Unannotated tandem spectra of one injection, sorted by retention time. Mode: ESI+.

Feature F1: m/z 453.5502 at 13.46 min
111.0662: 6
153.0769: 68
453.5509: 100

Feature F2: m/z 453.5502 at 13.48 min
106.1398: 2
111.0544: 14
153.0713: 100
154.0722: 6

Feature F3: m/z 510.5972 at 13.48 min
116.0157: 87
236.1659: 82
238.0260: 100
240.7347: 95
503.9331: 88

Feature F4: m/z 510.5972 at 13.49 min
177.1001: 7
178.1013: 4
191.0688: 7
228.2120: 4
255.9524: 5
266.1238: 5
283.1788: 4
297.0581: 5
323.0185: 3
367.1185: 5
397.2953: 4
398.9016: 4
412.1951: 4
424.9901: 8
426.0991: 7
430.4704: 3
433.2900: 5
440.4203: 4
442.0809: 3
448.1257: 4
450.3272: 31
451.0292: 14
452.2277: 30
453.2383: 7
455.3886: 6
465.3594: 6
466.5082: 5
467.6830: 4
474.4879: 19
475.5405: 6
478.2817: 17
484.7906: 3
492.3165: 47
493.4487: 100
494.2665: 4
501.5779: 6

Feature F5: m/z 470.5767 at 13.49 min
153.0769: 22
227.2002: 3
270.2427: 41
288.2530: 5
453.5509: 100

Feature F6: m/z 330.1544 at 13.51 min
73.0369: 11
98.9805: 4
106.1270: 3
145.0854: 34
171.0527: 4
186.0326: 100
187.0482: 7
207.1911: 19
214.2170: 5
215.2543: 3
220.2393: 5
231.2419: 3
238.2724: 4
246.0111: 3
254.1823: 5
255.1718: 11
256.2254: 15
258.0660: 20
259.1042: 4
268.2658: 39
269.0956: 11
270.1765: 51
270.8818: 13
272.1289: 16
272.8646: 5
274.2067: 5
287.2102: 3
289.7755: 3
293.9427: 19
295.0875: 3
297.1685: 3
302.2542: 6
311.2514: 19
312.3346: 24
313.2884: 12
321.3750: 9

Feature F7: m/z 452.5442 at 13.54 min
111.0642: 14
152.1118: 4
153.0728: 100
154.0903: 6

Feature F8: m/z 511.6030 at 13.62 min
129.0468: 8
227.2385: 6
233.0174: 10
286.3055: 7
297.2227: 5
310.2090: 6
311.2546: 25
322.1917: 4
326.0113: 7
352.2023: 5
357.2645: 15
381.2484: 5
398.9775: 4
409.2261: 12
422.2883: 7
423.9237: 5
425.3810: 3
427.1642: 9
443.3986: 4
451.3714: 100
452.4173: 5
453.1329: 35
454.2114: 12
455.4908: 10
464.4567: 4
465.2784: 5
467.1705: 5
470.5765: 5
473.8090: 12
475.3119: 28
476.0571: 8
482.6552: 10
493.1953: 55
494.3650: 51
503.0337: 27
504.9911: 10

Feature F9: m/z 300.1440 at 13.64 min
96.0464: 11
106.0269: 27
131.0960: 10
169.0660: 7
184.2154: 10
197.0996: 9
214.1845: 8
214.9728: 17
240.0423: 31
240.9671: 26
242.0930: 19
242.9745: 24
244.9431: 5
265.2628: 15
282.2434: 100
283.2673: 97
284.2266: 7

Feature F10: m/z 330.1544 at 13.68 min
117.1153: 2
130.1433: 9
137.1836: 4
145.1053: 26
148.1943: 3
172.0029: 2
183.1647: 3
186.0105: 100
187.0499: 12
197.9507: 8
202.2150: 3
207.1068: 33
213.0987: 4
220.2701: 3
228.1856: 2
233.1930: 4
237.1906: 5
238.2520: 9
251.9933: 2
256.2620: 9
258.1652: 19
259.2091: 5
262.1977: 3
268.1874: 47
270.3340: 70
271.1659: 5
272.0898: 8
273.1361: 12
277.0315: 3
294.0633: 7
296.0091: 2
301.7688: 4
311.3068: 25
312.2738: 49
313.1917: 22
320.7511: 6

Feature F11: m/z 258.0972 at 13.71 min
71.0912: 8
90.0275: 12
102.0502: 4
103.0982: 8
109.0681: 6
130.0508: 7
130.9657: 5
141.9603: 16
158.1851: 12
165.1053: 13
171.1321: 18
184.0534: 6
184.9213: 17
186.1700: 4
188.1084: 10
190.0793: 5
198.2208: 88
199.1737: 41
200.0267: 48
209.2513: 12
212.0659: 23
214.9944: 22
216.1248: 20
216.9855: 52
223.1436: 12
226.2357: 13
230.0848: 32
240.2176: 100
241.2047: 98

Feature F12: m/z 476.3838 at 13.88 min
186.1110: 5
309.3584: 3
317.3474: 2
325.3677: 3
356.6652: 2
357.4161: 8
360.3784: 12
363.2027: 3
364.1615: 2
370.3020: 5
390.8976: 4
412.7598: 2
415.2510: 4
416.3774: 20
417.5132: 5
418.4479: 6
419.2324: 3
420.1564: 4
431.4482: 3
432.4238: 3
433.3493: 2
438.0267: 7
438.9651: 3
440.0728: 5
441.3727: 5
444.1885: 6
457.7318: 7
458.6505: 20
459.3765: 100
467.1277: 2

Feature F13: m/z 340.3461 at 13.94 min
95.0401: 3
97.0987: 3
111.1023: 3
114.1149: 2
125.1522: 3
128.0303: 3
135.0948: 3
136.1402: 2
150.1184: 3
151.1724: 2
164.1432: 3
170.2179: 2
171.1159: 2
178.1534: 3
184.1695: 2
185.2006: 4
192.2278: 2
199.1824: 3
212.1935: 2
213.2264: 3
226.1902: 2
227.1925: 4
228.1896: 2
241.2348: 5
255.2603: 4
256.2955: 5
269.2702: 5
270.3024: 3
283.2643: 4
284.3110: 3
303.3194: 5
304.2946: 42
305.2953: 47
322.3207: 80
323.3181: 100
340.3466: 41

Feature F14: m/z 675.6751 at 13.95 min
164.1354: 3
172.8065: 4
175.0172: 4
176.0818: 4
184.0733: 100
185.0763: 29
186.0778: 12
214.8723: 4
445.8671: 4
536.5417: 3
632.5034: 4
659.5916: 3

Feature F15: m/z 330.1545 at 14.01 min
73.0343: 10
97.9768: 3
124.0205: 4
145.1088: 39
167.1972: 4
170.9743: 6
175.0866: 4
186.0769: 100
186.9851: 4
207.1538: 9
212.0631: 6
215.2169: 4
216.0498: 4
238.2155: 6
252.2570: 4
254.0359: 6
255.0803: 14
256.1741: 13
258.1408: 25
268.2017: 47
269.2671: 21
270.1804: 45
271.0025: 12
272.1851: 16
273.1664: 4
275.1414: 5
285.0311: 4
285.9528: 4
288.3525: 10
294.0488: 7
295.0235: 6
297.2105: 4
303.3519: 5
311.3055: 27
312.3250: 54
313.1932: 19

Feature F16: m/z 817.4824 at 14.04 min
264.9795: 3
282.9935: 100
535.4467: 32
547.1998: 2
557.4405: 28
575.4670: 5
799.5447: 2

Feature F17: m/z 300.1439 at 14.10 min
112.0525: 2
113.1038: 2
148.0917: 2
168.2081: 2
183.1658: 1
185.0820: 9
201.1069: 1
214.7802: 3
222.0498: 2
225.2186: 3
232.2779: 6
240.1056: 4
241.1416: 4
243.2109: 10
254.1823: 7
258.2428: 1
258.8845: 7
262.2938: 1
276.7780: 3
281.2650: 4
282.0923: 19
283.2440: 43
300.1396: 100

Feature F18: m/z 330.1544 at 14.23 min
122.9935: 1
130.0809: 1
131.0462: 1
133.8381: 1
144.1622: 1
145.0869: 8
146.1655: 1
171.0571: 1
178.2138: 1
185.1920: 1
186.0962: 22
197.1878: 1
207.1963: 2
210.1004: 1
213.2050: 1
219.2469: 1
237.2526: 4
253.9857: 1
255.2121: 3
258.1449: 5
262.0459: 1
268.3255: 12
269.2371: 7
270.2402: 16
271.0963: 2
272.1847: 7
273.0829: 2
286.1421: 2
287.2526: 1
288.3149: 1
289.0846: 2
293.9814: 2
311.2231: 5
312.3004: 11
313.1818: 4
330.1573: 100

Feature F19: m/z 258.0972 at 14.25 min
84.0814: 4
90.0844: 13
106.0351: 3
107.1200: 3
112.0547: 4
119.0758: 8
124.0927: 3
127.9934: 3
138.8715: 14
147.1523: 5
155.0294: 4
160.1014: 9
165.1530: 4
168.2189: 20
183.2370: 43
187.2066: 4
195.0020: 4
196.0541: 4
198.0041: 24
199.1877: 31
199.9920: 27
201.2593: 16
215.2576: 4
216.0543: 4
220.0084: 14
221.1013: 14
222.1329: 3
223.1495: 11
226.0880: 4
230.2054: 3
234.9285: 4
239.2015: 18
240.1421: 86
241.1974: 100
243.0729: 8

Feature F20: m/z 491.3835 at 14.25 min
101.9568: 9
133.0851: 9
156.1385: 13
164.9204: 54
174.1485: 58
186.1648: 9
259.0961: 8
270.2432: 25
279.9711: 9
291.7745: 9
323.0625: 11
357.1451: 49
358.1489: 14
361.3227: 9
371.1623: 100
372.1666: 13
379.1220: 93
383.7462: 9
435.1848: 73
462.1563: 10
474.1973: 24
491.3871: 12

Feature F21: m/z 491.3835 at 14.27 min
270.1726: 30
283.1349: 7
307.0682: 6
329.4062: 8
330.2292: 7
365.2975: 6
371.0988: 23
372.2278: 10
373.0260: 9
374.9798: 9
376.3369: 6
379.1997: 18
401.2930: 10
405.8388: 8
409.1945: 6
423.1639: 5
431.1682: 29
432.9292: 51
434.1134: 15
435.2233: 100
436.1774: 13
447.6671: 5
449.2259: 10
453.1724: 6
454.1565: 10
455.1363: 72
456.0636: 36
457.7651: 6
459.3209: 5
469.1098: 8
472.7464: 32
473.4772: 55
474.4472: 24
475.2571: 17
483.0175: 71
491.3894: 81

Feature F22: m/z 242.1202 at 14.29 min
81.0835: 5
124.1215: 4
130.1258: 17
142.0668: 12
151.1128: 7
156.1971: 20
157.1269: 4
165.1052: 10
168.1130: 8
169.9979: 3
182.1200: 100
183.0139: 26
185.0656: 8
196.2435: 17
199.1776: 5
200.1633: 29
210.1074: 11
223.1146: 7
224.1801: 77
225.0630: 44
226.2069: 4
236.1846: 2

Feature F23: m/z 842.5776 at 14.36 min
183.8704: 25
228.2307: 12
287.0997: 17
385.2976: 52
398.1732: 57
443.4485: 12
544.1078: 13
623.1025: 19
637.0626: 10
650.2959: 32
657.7500: 39
660.7302: 43
666.4876: 33
702.3681: 30
720.9616: 27
724.2583: 34
726.4089: 10
737.4587: 19
756.6049: 62
757.2601: 26
768.8086: 17
771.2190: 15
774.6353: 24
781.4315: 40
782.2936: 73
783.2201: 16
783.8502: 36
786.3669: 52
793.6299: 34
796.7504: 13
798.1188: 100
806.2345: 91
812.0455: 65
823.6924: 11
824.6852: 83
827.6738: 31

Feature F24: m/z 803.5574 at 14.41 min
203.1244: 8
204.0594: 5
219.1336: 100
220.1171: 76
221.0842: 15
561.3294: 2
562.1776: 2
729.3049: 5
730.3592: 13
784.1321: 4
785.2551: 10
786.4073: 74

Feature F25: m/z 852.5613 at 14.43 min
465.4185: 13
483.2526: 3
506.1276: 3
526.1061: 4
552.4235: 12
585.4346: 4
634.1503: 18
639.4897: 11
680.6102: 3
712.4431: 3
722.1783: 7
724.7094: 3
734.4387: 8
735.3442: 3
736.9899: 8
740.3607: 3
755.5430: 3
764.4534: 5
765.5075: 100
767.3047: 5
770.3255: 4
778.4666: 5
785.6032: 3
792.2409: 16
793.4318: 5
794.5297: 3
795.4118: 8
796.4639: 32
808.6425: 9
814.1254: 4
815.5179: 3
816.5318: 8
817.3963: 9
833.0092: 3
834.4396: 87
835.5372: 13

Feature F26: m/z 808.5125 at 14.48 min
152.0068: 7
153.0108: 1
219.1745: 3
220.1779: 3
241.1565: 3
242.1597: 2
370.1738: 13
371.1769: 13
372.1797: 5
588.3415: 3
589.3448: 10
590.3476: 8
808.5146: 100

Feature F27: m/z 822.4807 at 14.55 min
300.2032: 8
343.0889: 3
386.1664: 13
518.2672: 30
604.2463: 100
604.9067: 2
704.8027: 2
751.2523: 2
763.5690: 3
764.5262: 5
766.4741: 21
786.5321: 3
804.7178: 5
805.5079: 3
822.4911: 73

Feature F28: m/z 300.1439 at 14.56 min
97.0588: 18
105.8838: 17
157.1657: 8
168.0652: 18
170.8803: 22
181.1599: 10
183.1594: 4
190.1086: 4
215.2281: 13
225.8706: 5
228.0979: 17
240.0698: 45
241.9671: 7
254.1967: 17
255.2686: 12
255.9943: 3
270.2039: 6
282.2253: 72
283.1759: 100

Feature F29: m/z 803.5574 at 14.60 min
203.0835: 5
204.1325: 5
219.1479: 100
220.1312: 78
221.1180: 20
561.1656: 4
617.3474: 2
673.3353: 2
728.9091: 2
729.6841: 3
730.5465: 13
784.8431: 3
785.9556: 34
786.6074: 57

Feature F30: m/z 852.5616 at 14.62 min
327.2762: 11
339.3396: 11
491.3963: 11
507.3050: 20
534.1307: 11
599.8825: 19
633.8956: 10
634.5180: 13
662.1457: 16
665.2467: 40
683.7778: 13
722.3853: 14
724.3462: 17
734.5946: 29
750.9772: 12
765.6398: 22
766.8435: 13
767.5396: 50
768.1508: 11
784.2457: 10
785.5562: 11
792.3145: 58
793.6593: 51
794.6972: 100
795.4041: 23
796.6146: 13
806.5947: 20
807.8461: 19
808.8190: 36
816.3776: 18
817.3699: 15
820.5444: 11
821.3127: 19
834.0299: 22
834.9819: 73
835.7238: 38

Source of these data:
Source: Homo sapiens
MS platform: LTQ Velos ETD
Clinical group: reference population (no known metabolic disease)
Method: lipidomics LC-MS/MS positive mode
Material: cerebrospinal fluid
Project: Undiagnosed Disease Network Study Results, CSF lipidomics and metabolomics
